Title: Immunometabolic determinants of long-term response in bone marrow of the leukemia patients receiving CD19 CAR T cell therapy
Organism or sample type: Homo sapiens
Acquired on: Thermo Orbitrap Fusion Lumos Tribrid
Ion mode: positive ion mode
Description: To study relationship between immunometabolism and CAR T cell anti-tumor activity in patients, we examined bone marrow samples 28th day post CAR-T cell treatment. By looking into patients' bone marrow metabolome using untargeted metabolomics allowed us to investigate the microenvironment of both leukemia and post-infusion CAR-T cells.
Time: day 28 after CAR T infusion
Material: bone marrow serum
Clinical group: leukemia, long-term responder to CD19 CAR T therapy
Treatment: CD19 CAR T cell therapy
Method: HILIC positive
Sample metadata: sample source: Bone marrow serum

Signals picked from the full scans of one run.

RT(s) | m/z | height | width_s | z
173 | 769.5931 | 6.4e5 | 16 | -
173 | 796.5836 | 3.6e5 | 14 | 1
173 | 324.2017 | 1.5e5 | 7 | -
174 | 102.1277 | 1.9e6 | 6 | -
174 | 291.1262 | 1.7e5 | 27 | -
175 | 107.0490 | 1.8e6 | 2 | -
175 | 770.6028 | 3.9e5 | 16 | -
175 | 89.6186 | 2.8e5 | 14 | -
176 | 768.5892 | 1.1e6 | 18 | -
177 | 86.9519 | 6.4e5 | 16 | -
177 | 162.0662 | 2.0e5 | 20 | -
177 | 143.0339 | 1.7e5 | 11 | -
177 | 232.0641 | 1.5e5 | 3 | -
177 | 178.2906 | 9.0e5 | 5 | -
177 | 153.1385 | 1.7e5 | 8 | -
178 | 178.0709 | 5.3e5 | 33 | -
178 | 87.0635 | 2.8e5 | 21 | -
178 | 272.1857 | 2.4e5 | 9 | -
178 | 89.6204 | 1.6e5 | 17 | -
179 | 178.2886 | 1.4e6 | 2 | -
179 | 84.0637 | 2.1e5 | 3 | -
179 | 798.5986 | 2.5e5 | 17 | -
179 | 264.1760 | 2.3e5 | 6 | -
179 | 103.1310 | 2.2e5 | 16 | -
180 | 742.5746 | 5.3e5 | 19 | 1
180 | 111.0916 | 2.9e5 | 32 | -
180 | 217.1046 | 2.2e5 | 7 | -
180 | 370.2952 | 2.1e5 | 21 | -
181 | 107.0491 | 1.8e6 | 12 | 1
181 | 86.9537 | 2.8e5 | 15 | -
181 | 299.1618 | 1.8e5 | 20 | -
181 | 104.9923 | 3.6e5 | 17 | -
181 | 424.3425 | 1.7e5 | 37 | -
182 | 178.2892 | 1.8e6 | 2 | -
182 | 394.3529 | 2.2e5 | 6 | -
182 | 490.9815 | 2.0e5 | 12 | -
182 | 790.6201 | 2.0e5 | 16 | -
182 | 84.5092 | 2.0e5 | 11 | -
182 | 87.2889 | 1.8e5 | 3 | -
183 | 779.5406 | 2.2e5 | 12 | -
183 | 200.9967 | 1.7e5 | 20 | -
183 | 87.0650 | 1.7e5 | 20 | -
184 | 268.9985 | 3.3e5 | 9 | -
185 | 771.6086 | 2.0e5 | 15 | -
185 | 768.5532 | 3.4e5 | 13 | -
185 | 778.5376 | 3.2e5 | 14 | -
186 | 744.5892 | 4.0e5 | 26 | -
186 | 175.0502 | 2.5e5 | 8 | -
186 | 242.2844 | 1.6e5 | 6 | -
186 | 124.0869 | 1.6e6 | 9 | -
186 | 87.1759 | 5.7e5 | 14 | -
186 | 87.2875 | 2.6e5 | 19 | -
186 | 87.3999 | 2.3e5 | 20 | -
186 | 87.5115 | 1.8e5 | 15 | -
187 | 575.2562 | 2.5e5 | 8 | -
188 | 178.2868 | 1.4e6 | 6 | -
188 | 424.3635 | 2.0e5 | 43 | -
188 | 771.5716 | 3.4e5 | 12 | -
188 | 87.1776 | 3.1e5 | 16 | -
188 | 264.1761 | 2.5e5 | 6 | -
188 | 87.4014 | 2.0e5 | 6 | -
189 | 482.3241 | 1.9e5 | 8 | -
189 | 237.1868 | 1.5e5 | 6 | -
189 | 84.5093 | 3.0e5 | 13 | -
190 | 98.9841 | 5.3e5 | 15 | -
190 | 199.1805 | 1.9e5 | 9 | -
191 | 772.5843 | 1.2e6 | 20 | 1
191 | 754.5381 | 6.6e5 | 15 | -
191 | 770.5686 | 5.2e5 | 18 | -
191 | 205.1336 | 2.4e5 | 6 | -
191 | 158.1539 | 2.0e5 | 49 | -
191 | 747.6089 | 1.7e5 | 7 | -
192 | 83.0603 | 1.9e6 | 4 | -
193 | 84.5095 | 3.8e5 | 11 | -
193 | 84.5108 | 3.1e5 | 10 | -
193 | 84.6222 | 2.2e5 | 14 | -
193 | 186.2218 | 2.0e5 | 5 | -
193 | 755.5419 | 3.4e5 | 16 | -
193 | 189.6460 | 2.2e5 | 15 | -
193 | 322.2953 | 1.8e5 | 7 | -
194 | 92.0369 | 3.4e5 | 11 | -
194 | 169.0973 | 2.1e5 | 6 | -
195 | 95.0855 | 2.6e5 | 6 | -
195 | 177.1387 | 2.3e5 | 43 | -
195 | 747.5723 | 3.8e5 | 20 | -
195 | 201.0870 | 2.1e5 | 5 | -
195 | 468.3081 | 1.9e5 | 6 | -
196 | 329.1133 | 4.4e5 | 20 | -
196 | 84.6208 | 2.9e5 | 13 | -
196 | 482.4051 | 2.5e5 | 59 | -
196 | 84.0616 | 2.2e5 | 17 | -
196 | 145.0761 | 2.1e5 | 9 | -
196 | 109.0760 | 2.0e5 | 65 | -
196 | 84.3967 | 1.1e6 | 16 | -
196 | 102.0913 | 4.2e5 | 32 | -
196 | 104.9923 | 3.3e5 | 5 | -
196 | 746.6044 | 2.8e5 | 20 | -
196 | 189.6416 | 2.5e5 | 19 | -
196 | 80.0494 | 2.2e5 | 46 | -
196 | 186.9957 | 2.1e5 | 6 | -
197 | 146.0600 | 2.1e5 | 10 | -
197 | 118.1226 | 2.5e5 | 6 | -
198 | 424.3634 | 2.1e5 | 3 | -
198 | 446.1812 | 1.9e5 | 6 | -
199 | 84.2869 | 1.3e6 | 18 | -
199 | 84.3984 | 5.1e5 | 16 | -
199 | 124.9998 | 3.6e5 | 14 | -
199 | 746.5683 | 8.9e5 | 17 | -
200 | 124.0869 | 1.7e6 | 11 | -
200 | 139.1230 | 8.6e5 | 71 | -
201 | 426.3581 | 5.9e5 | 35 | -
201 | 468.3895 | 1.6e5 | 9 | -
202 | 744.5537 | 1.6e6 | 18 | 1
203 | 268.9986 | 2.8e5 | 4 | -
203 | 394.3526 | 2.2e5 | 44 | -
203 | 735.5714 | 5.6e5 | 15 | -
203 | 367.2378 | 1.5e5 | 8 | -
204 | 198.1488 | 2.1e5 | 57 | -
204 | 153.0911 | 1.7e5 | 14 | -
204 | 119.0855 | 1.6e5 | 46 | -
204 | 123.0804 | 4.1e5 | 45 | -
204 | 109.1011 | 2.7e5 | 8 | -
204 | 313.1183 | 1.9e5 | 22 | -
204 | 310.2013 | 1.6e5 | 40 | -
205 | 149.0709 | 7.6e5 | 106 | -
205 | 191.0703 | 2.2e5 | 31 | -
205 | 186.1125 | 1.7e5 | 15 | -
206 | 731.5415 | 1.6e6 | 15 | -
206 | 734.5666 | 1.5e6 | 15 | -
206 | 178.2870 | 9.6e5 | 5 | -
206 | 352.3210 | 5.3e5 | 38 | -
206 | 142.1227 | 2.0e5 | 13 | -
206 | 153.1386 | 1.5e5 | 36 | -
207 | 178.2899 | 1.3e6 | 2 | -
207 | 251.1853 | 2.8e5 | 85 | -
207 | 196.1260 | 1.8e5 | 33 | -
207 | 345.2273 | 1.5e5 | 13 | -
207 | 248.2221 | 6.2e5 | 11 | -
207 | 89.0597 | 1.9e5 | 15 | -
207 | 300.1344 | 1.8e5 | 41 | -
207 | 354.2274 | 1.6e5 | 18 | -
208 | 218.0925 | 5.5e5 | 44 | -
208 | 116.1070 | 2.1e5 | 11 | -
208 | 111.0804 | 2.1e5 | 15 | -
208 | 107.0855 | 1.9e5 | 45 | -
208 | 114.0913 | 1.2e6 | 36 | -
208 | 137.0458 | 5.9e5 | 13 | -
208 | 100.0756 | 5.0e5 | 25 | -
208 | 279.0934 | 4.2e5 | 20 | -
208 | 148.0604 | 4.0e5 | 38 | -
208 | 395.2064 | 3.2e5 | 40 | -
208 | 766.5350 | 2.6e5 | 14 | -
208 | 130.0863 | 2.0e5 | 43 | -
208 | 728.5221 | 1.9e5 | 13 | -
208 | 736.5756 | 1.6e5 | 11 | -
208 | 452.3947 | 1.5e5 | 33 | -
209 | 768.5527 | 3.3e5 | 10 | -
209 | 97.0648 | 2.5e5 | 33 | -
209 | 277.1545 | 2.3e5 | 14 | -
209 | 88.0505 | 1.7e5 | 32 | -
209 | 124.0869 | 1.8e6 | 9 | -
210 | 416.2645 | 4.3e5 | 16 | -
210 | 150.0994 | 2.2e5 | 26 | -
210 | 287.1101 | 1.8e5 | 39 | -
211 | 114.0913 | 9.7e5 | 3 | -
211 | 299.1619 | 2.3e5 | 51 | -
211 | 253.0932 | 1.9e5 | 8 | -
211 | 144.9822 | 1.4e6 | 132 | -
211 | 764.5219 | 6.1e5 | 12 | -
211 | 290.2691 | 1.9e5 | 42 | -
212 | 218.1540 | 2.6e5 | 51 | -
212 | 360.2381 | 1.5e5 | 16 | -
213 | 720.5534 | 2.1e5 | 11 | -
213 | 124.0869 | 1.8e6 | 5 | -
213 | 356.1680 | 4.6e5 | 53 | -
213 | 283.1039 | 4.6e5 | 15 | -
213 | 704.5219 | 3.8e5 | 16 | 1
213 | 707.5410 | 3.5e5 | 17 | 1
213 | 765.5248 | 2.9e5 | 12 | -
213 | 740.5221 | 2.7e5 | 18 | -
213 | 229.1993 | 2.5e5 | 9 | -
213 | 115.0753 | 1.6e5 | 33 | -
213 | 136.1121 | 1.5e5 | 22 | -
214 | 152.0706 | 2.7e5 | 39 | -
214 | 134.0964 | 2.0e5 | 19 | -
214 | 363.1803 | 1.9e5 | 37 | -
214 | 381.1712 | 1.7e5 | 34 | -
214 | 197.1284 | 1.7e5 | 45 | -
214 | 272.1502 | 1.6e5 | 35 | -
215 | 104.9923 | 3.6e5 | 6 | -
215 | 186.9950 | 2.8e5 | 3 | -
215 | 283.0787 | 1.9e5 | 42 | -
215 | 485.2574 | 1.5e5 | 11 | -
215 | 162.0549 | 3.0e5 | 23 | -
215 | 741.5254 | 1.6e5 | 11 | -
216 | 151.0614 | 1.4e6 | 16 | -
216 | 706.5377 | 7.9e5 | 19 | -
216 | 264.1728 | 3.3e5 | 23 | -
216 | 276.1957 | 2.4e5 | 8 | -
216 | 267.0837 | 2.1e5 | 36 | -
